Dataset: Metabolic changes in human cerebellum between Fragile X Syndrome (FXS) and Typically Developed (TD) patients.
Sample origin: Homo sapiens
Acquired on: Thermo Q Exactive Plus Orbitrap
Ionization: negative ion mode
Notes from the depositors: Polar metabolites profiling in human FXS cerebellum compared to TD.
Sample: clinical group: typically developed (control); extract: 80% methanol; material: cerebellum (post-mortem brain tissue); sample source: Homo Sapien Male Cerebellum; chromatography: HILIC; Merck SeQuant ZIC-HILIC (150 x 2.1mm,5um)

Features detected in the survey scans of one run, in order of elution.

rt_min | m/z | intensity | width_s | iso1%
7.54 | 108.898 | 3.8e4 | 13 | -
7.54 | 109.076 | 3.4e4 | 116 | -
7.54 | 145.061 | 2.9e4 | 13 | -
7.54 | 182.856 | 2.9e4 | 7 | -
7.54 | 173.842 | 2.6e4 | 10 | -
7.54 | 255.822 | 3.8e4 | 12 | -
7.56 | 343.886 | 2.0e5 | 8 | 20
7.56 | 197.807 | 1.9e5 | 13 | -
7.56 | 138.889 | 1.9e5 | 13 | -
7.56 | 115.039 | 1.5e5 | 82 | -
7.56 | 195.810 | 1.5e5 | 13 | -
7.56 | 154.868 | 1.3e5 | 7 | -
7.56 | 166.835 | 1.1e5 | 7 | -
7.56 | 157.862 | 9.4e4 | 10 | -
7.56 | 144.865 | 9.4e4 | 10 | -
7.56 | 180.859 | 9.1e4 | 10 | -
7.56 | 176.836 | 8.7e4 | 10 | -
7.56 | 228.993 | 7.6e4 | 16 | -
7.56 | 156.865 | 7.4e4 | 10 | -
7.56 | 178.858 | 6.2e4 | 10 | -
7.56 | 174.860 | 5.9e4 | 10 | -
7.56 | 234.820 | 5.2e4 | 13 | -
7.56 | 236.799 | 4.0e4 | 4 | -
7.56 | 257.820 | 4.0e4 | 11 | -
7.56 | 176.858 | 3.7e4 | 7 | -
7.56 | 347.880 | 3.2e4 | 10 | 34
7.56 | 151.039 | 3.2e4 | 55 | -
7.56 | 175.839 | 2.8e4 | 7 | -
7.56 | 208.985 | 2.6e4 | 7 | -
7.56 | 155.070 | 2.6e4 | 19 | -
7.56 | 417.083 | 2.5e4 | 43 | -
7.56 | 233.800 | 2.4e4 | 4 | -
7.56 | 258.822 | 2.4e4 | 6 | -
7.56 | 171.831 | 2.3e4 | 7 | -
7.56 | 226.012 | 2.2e4 | 16 | -
7.57 | 234.803 | 3.4e4 | 6 | -
7.59 | 200.806 | 1.7e5 | 7 | -
7.59 | 246.057 | 1.3e5 | 10 | 4
7.59 | 198.809 | 1.2e5 | 7 | -
7.59 | 94.924 | 1.1e5 | 12 | -
7.59 | 167.833 | 8.2e4 | 10 | -
7.59 | 315.855 | 7.9e4 | 10 | 28
7.59 | 202.803 | 7.6e4 | 7 | -
7.59 | 177.859 | 6.6e4 | 10 | -
7.59 | 189.861 | 5.8e4 | 10 | -
7.59 | 146.862 | 5.7e4 | 10 | -
7.59 | 168.831 | 5.3e4 | 7 | -
7.59 | 151.873 | 5.0e4 | 10 | -
7.59 | 126.899 | 4.7e4 | 13 | -
7.59 | 191.857 | 4.6e4 | 9 | -
7.59 | 182.861 | 3.9e4 | 7 | -
7.59 | 144.875 | 3.6e4 | 9 | -
7.59 | 179.860 | 3.5e4 | 7 | -
7.59 | 108.901 | 3.2e4 | 7 | -
7.59 | 230.801 | 2.5e4 | 6 | -
7.59 | 228.804 | 2.5e4 | 4 | -
7.59 | 260.819 | 2.5e4 | 4 | -
7.59 | 304.016 | 2.4e4 | 7 | -
7.59 | 180.855 | 2.4e4 | 7 | -
7.59 | 74.992 | 2.4e4 | 45 | -
7.59 | 236.817 | 2.3e4 | 10 | -
7.59 | 193.854 | 2.3e4 | 7 | -
7.59 | 228.000 | 2.3e4 | 13 | -
7.59 | 225.089 | 2.1e4 | 12 | -
7.59 | 228.089 | 2.1e4 | 4 | -
7.61 | 84.008 | 1.9e5 | 13 | -
7.61 | 247.040 | 1.2e5 | 12 | -
7.61 | 199.804 | 9.3e4 | 13 | -
7.61 | 270.797 | 8.7e4 | 10 | -
7.61 | 272.794 | 6.1e4 | 10 | -
7.61 | 174.886 | 5.5e4 | 13 | -
7.61 | 169.833 | 3.1e4 | 9 | -
7.61 | 231.803 | 2.2e4 | 7 | -
7.61 | 224.013 | 2.2e4 | 18 | -
7.62 | 255.791 | 2.7e4 | 13 | -
7.64 | 226.996 | 2.1e5 | 15 | -
7.64 | 91.029 | 9.7e4 | 4 | -
7.64 | 215.032 | 6.8e4 | 23 | -
7.64 | 253.794 | 4.7e4 | 12 | -
7.64 | 239.030 | 3.8e4 | 11 | -
7.64 | 134.903 | 3.2e4 | 10 | -
7.64 | 176.883 | 2.7e4 | 9 | -
7.64 | 156.066 | 2.4e4 | 9 | -
7.64 | 217.030 | 2.4e4 | 9 | -
7.64 | 341.891 | 2.2e4 | 10 | -
7.66 | 209.066 | 5.5e4 | 16 | -
7.66 | 275.054 | 5.3e4 | 13 | -
7.66 | 119.946 | 4.9e4 | 18 | -
7.66 | 119.034 | 3.9e4 | 19 | -
7.66 | 123.901 | 3.0e4 | 7 | -
7.66 | 116.923 | 2.5e4 | 10 | -
7.66 | 338.796 | 2.2e4 | 21 | -
7.68 | 203.053 | 5.9e4 | 20 | -
7.68 | 190.858 | 3.8e4 | 10 | -
7.68 | 107.024 | 3.8e4 | 6 | -
7.68 | 138.066 | 2.9e4 | 6 | -
7.68 | 108.019 | 2.9e4 | 9 | -
7.68 | 184.062 | 2.8e4 | 16 | -
7.68 | 173.046 | 2.7e4 | 10 | -
7.68 | 199.097 | 2.7e4 | 42 | -
7.68 | 207.139 | 2.3e4 | 22 | -
7.68 | 627.780 | 2.2e4 | 10 | -
7.68 | 144.066 | 2.2e4 | 20 | -
7.69 | 313.386 | 2.8e4 | 4 | -
7.71 | 114.933 | 2.0e5 | 19 | -
7.71 | 244.067 | 6.1e4 | 15 | -
7.71 | 280.997 | 4.8e4 | 16 | -
7.71 | 200.895 | 4.4e4 | 9 | -
7.71 | 147.067 | 4.4e4 | 6 | -
7.71 | 97.028 | 3.7e4 | 13 | -
7.71 | 189.077 | 3.6e4 | 13 | -
7.71 | 149.045 | 2.8e4 | 9 | -
7.71 | 172.062 | 2.7e4 | 6 | -
7.71 | 232.094 | 2.5e4 | 34 | -
7.71 | 193.942 | 2.2e4 | 16 | -
7.73 | 290.089 | 1.2e5 | 9 | 10
7.73 | 161.056 | 5.1e4 | 20 | -
7.73 | 156.920 | 3.2e4 | 15 | -
7.73 | 122.966 | 3.0e4 | 12 | -
7.73 | 194.876 | 2.9e4 | 7 | -
7.73 | 216.869 | 2.7e4 | 10 | -
7.76 | 146.965 | 1.9e5 | 20 | -
7.76 | 92.928 | 1.4e5 | 23 | -
7.76 | 161.913 | 8.6e4 | 15 | -
7.76 | 189.087 | 5.7e4 | 10 | -
7.76 | 206.046 | 4.2e4 | 15 | -
7.76 | 116.923 | 3.5e4 | 7 | -
7.76 | 308.992 | 3.4e4 | 9 | -
7.76 | 230.067 | 3.0e4 | 12 | -
7.78 | 272.063 | 1.4e5 | 12 | 12
7.78 | 138.909 | 3.6e4 | 16 | -
7.78 | 204.913 | 3.6e4 | 12 | -
7.78 | 116.932 | 3.4e4 | 17 | -
7.78 | 136.918 | 2.6e4 | 17 | -
7.81 | 186.078 | 4.6e4 | 9 | -
7.81 | 175.062 | 3.4e4 | 4 | -
7.81 | 196.903 | 3.2e4 | 15 | -
7.81 | 116.931 | 3.1e4 | 17 | -
7.81 | 225.089 | 2.6e4 | 4 | -
7.81 | 155.070 | 2.4e4 | 9 | -
7.81 | 111.044 | 2.3e4 | 23 | -
7.81 | 325.089 | 5.3e4 | 11 | 10
7.81 | 408.024 | 3.0e4 | 10 | 18
7.83 | 330.081 | 3.4e4 | 8 | -
7.83 | 147.029 | 3.3e4 | 9 | -
7.83 | 140.032 | 3.2e4 | 9 | -
7.83 | 235.961 | 3.0e4 | 7 | -
7.83 | 94.992 | 2.8e4 | 36 | -
7.83 | 139.006 | 2.4e4 | 13 | -
7.83 | 192.979 | 2.2e4 | 9 | -
7.83 | 307.095 | 2.2e4 | 6 | -
7.83 | 357.013 | 4.5e4 | 10 | -
7.83 | 257.969 | 3.5e4 | 9 | -
7.85 | 155.975 | 2.2e5 | 10 | -
7.85 | 217.976 | 1.5e5 | 10 | -
7.85 | 191.981 | 1.4e5 | 12 | -
7.85 | 173.986 | 1.2e5 | 9 | -
7.85 | 193.976 | 5.7e4 | 12 | -
7.85 | 158.043 | 5.6e4 | 9 | -
7.85 | 295.025 | 4.2e4 | 6 | -
7.85 | 300.130 | 4.0e4 | 12 | -
7.85 | 101.933 | 3.1e4 | 9 | -
7.85 | 122.024 | 3.0e4 | 35 | -
7.85 | 180.025 | 3.0e4 | 6 | -
7.85 | 156.975 | 2.9e4 | 6 | -
7.85 | 152.923 | 2.5e4 | 23 | -
7.85 | 202.033 | 2.4e4 | 6 | -
7.85 | 111.933 | 2.4e4 | 6 | -
7.85 | 131.045 | 2.1e4 | 7 | -
7.86 | 293.029 | 9.6e4 | 7 | -
7.86 | 328.125 | 5.4e4 | 10 | 19
7.86 | 315.011 | 3.0e4 | 8 | -
7.88 | 115.920 | 1.5e5 | 13 | -
7.88 | 242.052 | 1.3e5 | 26 | -
7.88 | 192.911 | 4.4e4 | 19 | -
7.88 | 132.922 | 3.4e4 | 6 | -
7.88 | 412.088 | 2.8e4 | 7 | -
7.88 | 275.066 | 2.4e4 | 6 | -
7.88 | 200.973 | 2.4e4 | 13 | -
7.88 | 257.953 | 2.2e4 | 10 | -
7.88 | 100.003 | 2.2e4 | 10 | -
7.88 | 358.136 | 9.7e4 | 9 | -
7.90 | 175.072 | 6.9e4 | 13 | -
7.90 | 404.105 | 5.0e4 | 27 | 17
7.90 | 239.077 | 4.4e4 | 14 | -
7.90 | 219.992 | 4.3e4 | 29 | -
7.90 | 460.168 | 3.8e4 | 9 | 28
7.90 | 331.036 | 3.2e4 | 7 | -
7.90 | 269.024 | 3.2e4 | 23 | -
7.90 | 91.029 | 2.8e4 | 7 | -
7.90 | 220.101 | 2.3e4 | 7 | -
7.91 | 329.041 | 6.2e4 | 7 | -
7.91 | 245.114 | 6.0e4 | 13 | -
7.91 | 424.099 | 4.2e4 | 6 | -
7.93 | 271.103 | 2.1e5 | 6 | 7
7.93 | 310.079 | 6.3e4 | 10 | -
7.93 | 292.068 | 4.1e4 | 9 | 11
7.93 | 217.119 | 3.8e4 | 10 | -
7.93 | 305.041 | 3.4e4 | 6 | -
7.93 | 287.077 | 3.4e4 | 7 | -
7.93 | 192.036 | 3.1e4 | 9 | -
7.93 | 190.035 | 2.3e4 | 15 | -
7.93 | 329.139 | 2.3e4 | 9 | -
7.93 | 285.954 | 2.1e4 | 17 | -
7.95 | 228.990 | 8.0e4 | 10 | -
7.95 | 269.980 | 6.8e4 | 16 | -
7.95 | 191.067 | 6.3e4 | 17 | -
7.95 | 436.110 | 5.0e4 | 6 | 22
7.95 | 305.096 | 3.9e4 | 6 | 17
7.95 | 172.105 | 2.5e4 | 14 | -
7.95 | 288.121 | 2.3e4 | 12 | -
7.96 | 307.114 | 4.7e4 | 14 | 23
7.97 | 101.060 | 1.6e5 | 71 | -
7.97 | 130.050 | 1.0e5 | 7 | -
7.97 | 214.044 | 3.6e4 | 13 | -
7.97 | 311.038 | 2.5e4 | 12 | -
7.97 | 494.202 | 2.2e4 | 14 | -
8.00 | 436.166 | 9.2e4 | 13 | -
8.00 | 452.140 | 5.2e4 | 13 | -
8.00 | 203.982 | 4.1e4 | 14 | -
8.00 | 601.174 | 2.9e4 | 10 | 50
8.00 | 264.966 | 2.3e4 | 11 | -
8.00 | 317.052 | 3.7e4 | 13 | -
8.00 | 414.171 | 2.7e4 | 10 | -
8.02 | 115.039 | 1.7e5 | 23 | -
8.02 | 139.984 | 1.2e5 | 14 | -
8.02 | 448.122 | 9.1e4 | 10 | -
8.02 | 472.179 | 9.0e4 | 13 | -
8.02 | 392.202 | 7.8e4 | 10 | 16
8.02 | 131.058 | 7.0e4 | 13 | -
8.02 | 341.052 | 6.9e4 | 14 | -
8.02 | 654.341 | 4.8e4 | 9 | 27
8.02 | 449.119 | 3.7e4 | 10 | -
8.02 | 450.117 | 3.6e4 | 9 | 17
8.02 | 203.992 | 3.4e4 | 16 | -
8.02 | 230.018 | 3.1e4 | 10 | -
8.02 | 343.047 | 3.1e4 | 12 | -
8.02 | 545.254 | 2.9e4 | 10 | 19
8.02 | 408.095 | 2.5e4 | 7 | -
8.02 | 676.324 | 2.4e4 | 10 | -
8.02 | 300.092 | 2.2e4 | 11 | -
8.03 | 247.963 | 4.1e4 | 9 | -
8.03 | 230.013 | 2.5e4 | 11 | -
8.03 | 472.122 | 2.4e4 | 11 | 25
8.05 | 341.150 | 1.5e5 | 14 | -
8.05 | 101.023 | 1.1e5 | 404 | -
8.05 | 197.022 | 1.1e5 | 10 | -
8.05 | 75.007 | 1.0e5 | 103 | -
8.05 | 90.043 | 4.6e4 | 10 | -
8.05 | 187.965 | 4.1e4 | 10 | -
8.05 | 226.048 | 3.3e4 | 9 | -
8.05 | 89.036 | 3.3e4 | 10 | -
8.05 | 231.986 | 2.8e4 | 14 | -
8.05 | 540.218 | 2.7e4 | 10 | -
8.05 | 242.080 | 2.7e4 | 10 | -
8.05 | 247.972 | 2.7e4 | 15 | -
8.05 | 133.065 | 2.3e4 | 27 | -
8.05 | 282.066 | 2.2e4 | 17 | -
8.07 | 299.088 | 2.0e5 | 13 | -
8.07 | 256.096 | 1.4e5 | 10 | 7
8.07 | 99.925 | 1.1e5 | 52 | -
8.07 | 140.939 | 9.3e4 | 13 | -
8.07 | 342.153 | 7.1e4 | 9 | 19
8.07 | 168.017 | 6.5e4 | 17 | -
8.07 | 230.987 | 5.7e4 | 13 | -
8.07 | 179.055 | 5.4e4 | 32 | -
8.07 | 218.078 | 4.6e4 | 13 | -
8.07 | 206.030 | 3.8e4 | 19 | -
8.07 | 166.022 | 3.1e4 | 26 | -
8.07 | 523.272 | 3.0e4 | 10 | -
8.07 | 299.030 | 2.9e4 | 9 | -
8.07 | 185.997 | 2.8e4 | 11 | -
8.07 | 78.958 | 2.5e4 | 16 | -
8.07 | 238.128 | 2.5e4 | 19 | -
8.07 | 649.305 | 2.5e4 | 9 | -
8.07 | 109.941 | 2.4e4 | 14 | -
8.07 | 200.173 | 2.3e4 | 55 | -
8.07 | 284.111 | 2.3e4 | 11 | -
8.07 | 473.182 | 2.1e4 | 13 | -
8.08 | 406.099 | 4.9e4 | 9 | -
8.09 | 310.126 | 2.0e5 | 11 | 14
8.09 | 231.098 | 1.0e5 | 17 | 12
8.09 | 147.029 | 8.4e4 | 16 | -
8.09 | 261.979 | 4.4e4 | 13 | -
8.09 | 161.970 | 3.9e4 | 11 | -
8.09 | 374.032 | 3.2e4 | 12 | 16
8.09 | 304.079 | 2.8e4 | 12 | 21
8.09 | 302.101 | 2.6e4 | 11 | -
8.09 | 183.102 | 2.3e4 | 25 | -
8.09 | 247.059 | 2.2e4 | 6 | -
8.09 | 311.008 | 2.2e4 | 13 | -
8.12 | 274.078 | 1.2e5 | 10 | 10
8.12 | 113.023 | 7.1e4 | 33 | -
8.12 | 126.055 | 3.7e4 | 10 | -
8.12 | 275.030 | 3.3e4 | 11 | -
8.12 | 187.061 | 2.8e4 | 11 | -
8.12 | 183.138 | 2.7e4 | 39 | -
8.12 | 319.047 | 2.5e4 | 12 | -
8.12 | 151.039 | 2.5e4 | 39 | -
8.12 | 93.000 | 2.5e4 | 36 | -
8.12 | 201.113 | 2.2e4 | 10 | -
8.12 | 367.106 | 2.1e4 | 11 | -
8.14 | 204.033 | 8.5e4 | 11 | -
8.14 | 97.028 | 4.4e4 | 10 | -
8.14 | 192.036 | 3.2e4 | 6 | -
8.14 | 168.102 | 3.1e4 | 26 | -
8.14 | 107.049 | 2.9e4 | 42 | -
8.14 | 451.165 | 2.7e4 | 4 | -
8.15 | 277.059 | 5.8e4 | 6 | -
8.15 | 314.088 | 4.8e4 | 6 | -
8.17 | 325.126 | 1.7e5 | 7 | 13
8.17 | 116.923 | 3.1e4 | 14 | -
8.17 | 466.165 | 2.5e4 | 4 | -
8.17 | 216.051 | 2.2e4 | 6 | -
8.17 | 173.045 | 2.2e4 | 9 | -
8.17 | 101.034 | 2.2e4 | 14 | -
8.17 | 197.055 | 2.1e4 | 6 | -
8.17 | 278.982 | 1.8e5 | 12 | 11
8.17 | 230.039 | 1.1e5 | 6 | -
8.17 | 357.152 | 5.6e4 | 6 | -
8.17 | 487.179 | 2.7e4 | 7 | 22
8.19 | 356.150 | 4.2e4 | 9 | -
8.19 | 336.097 | 4.1e4 | 11 | -
8.19 | 116.932 | 2.7e4 | 9 | -
8.19 | 196.903 | 2.2e4 | 6 | -
8.19 | 346.056 | 1.2e5 | 12 | 11
8.19 | 284.980 | 3.7e4 | 7 | -
8.21 | 313.113 | 2.0e5 | 7 | 10
8.21 | 202.072 | 2.0e5 | 12 | -
8.21 | 208.985 | 1.9e5 | 9 | -
8.21 | 319.079 | 1.0e5 | 13 | -
8.21 | 183.017 | 5.7e4 | 10 | -
8.21 | 101.933 | 5.0e4 | 12 | -
8.21 | 347.051 | 3.8e4 | 12 | -
8.21 | 253.988 | 3.7e4 | 6 | -
8.21 | 329.087 | 3.7e4 | 7 | -
8.21 | 202.083 | 3.3e4 | 14 | -
8.21 | 493.121 | 3.2e4 | 7 | 52
8.21 | 262.972 | 3.1e4 | 12 | -
8.21 | 220.147 | 3.0e4 | 3 | -
8.21 | 207.036 | 2.9e4 | 9 | -
8.21 | 356.051 | 2.9e4 | 8 | -
8.22 | 393.954 | 3.1e4 | 9 | 18
8.24 | 337.090 | 6.7e4 | 12 | 21
8.24 | 146.058 | 6.5e4 | 14 | -
8.24 | 207.937 | 6.1e4 | 10 | -
8.24 | 472.066 | 4.7e4 | 12 | 32
8.24 | 132.922 | 4.5e4 | 7 | -
8.24 | 175.014 | 4.0e4 | 6 | -
8.24 | 201.997 | 3.5e4 | 9 | -
8.24 | 245.987 | 3.3e4 | 6 | -
8.24 | 365.136 | 3.2e4 | 10 | -
8.24 | 108.011 | 3.1e4 | 12 | -
8.24 | 460.110 | 2.9e4 | 8 | -
8.24 | 155.070 | 2.5e4 | 45 | -
8.24 | 301.998 | 2.4e4 | 6 | -
8.24 | 294.977 | 5.1e4 | 14 | -
8.26 | 129.018 | 1.6e5 | 29 | -
8.26 | 124.001 | 7.5e4 | 6 | -
8.26 | 91.029 | 5.7e4 | 7 | -
8.26 | 308.033 | 5.6e4 | 14 | -
8.26 | 270.077 | 5.4e4 | 10 | -
8.26 | 218.992 | 5.2e4 | 16 | -
8.26 | 97.039 | 4.0e4 | 31 | -
8.26 | 224.932 | 4.0e4 | 13 | -
8.26 | 125.035 | 3.8e4 | 20 | -
8.26 | 277.974 | 3.7e4 | 16 | -
8.26 | 175.061 | 3.4e4 | 12 | -
8.26 | 325.997 | 3.4e4 | 14 | -
8.26 | 364.093 | 3.3e4 | 10 | -
8.26 | 183.986 | 3.1e4 | 9 | -
8.26 | 293.063 | 2.5e4 | 9 | -
8.26 | 314.041 | 2.4e4 | 16 | -
8.26 | 180.992 | 2.3e4 | 9 | -
8.27 | 436.114 | 2.4e4 | 10 | -
8.29 | 127.075 | 4.8e4 | 279 | -
8.29 | 201.965 | 4.1e4 | 13 | -
8.29 | 343.082 | 3.8e4 | 8 | -
8.29 | 439.056 | 3.8e4 | 13 | -
8.29 | 93.000 | 2.7e4 | 23 | -
8.29 | 229.044 | 2.2e4 | 10 | -
8.29 | 451.012 | 6.8e4 | 12 | 36
8.31 | 316.035 | 2.2e5 | 11 | 11
8.31 | 275.950 | 2.0e5 | 10 | 20
8.31 | 79.956 | 1.3e5 | 13 | -
8.31 | 173.008 | 1.2e5 | 16 | -
8.31 | 125.006 | 1.1e5 | 10 | -
8.31 | 142.998 | 1.1e5 | 16 | -
8.31 | 99.008 | 7.0e4 | 27 | -
8.31 | 272.935 | 6.1e4 | 19 | -
8.31 | 418.001 | 5.1e4 | 10 | -
8.31 | 322.022 | 4.5e4 | 12 | -
8.31 | 167.996 | 3.9e4 | 12 | -
8.31 | 308.956 | 3.5e4 | 15 | -
8.31 | 83.013 | 3.2e4 | 29 | -
8.31 | 323.073 | 3.1e4 | 10 | -
8.31 | 189.003 | 3.0e4 | 9 | -
8.31 | 225.061 | 2.8e4 | 17 | -
8.31 | 149.986 | 2.7e4 | 13 | -
8.31 | 253.031 | 2.7e4 | 25 | -
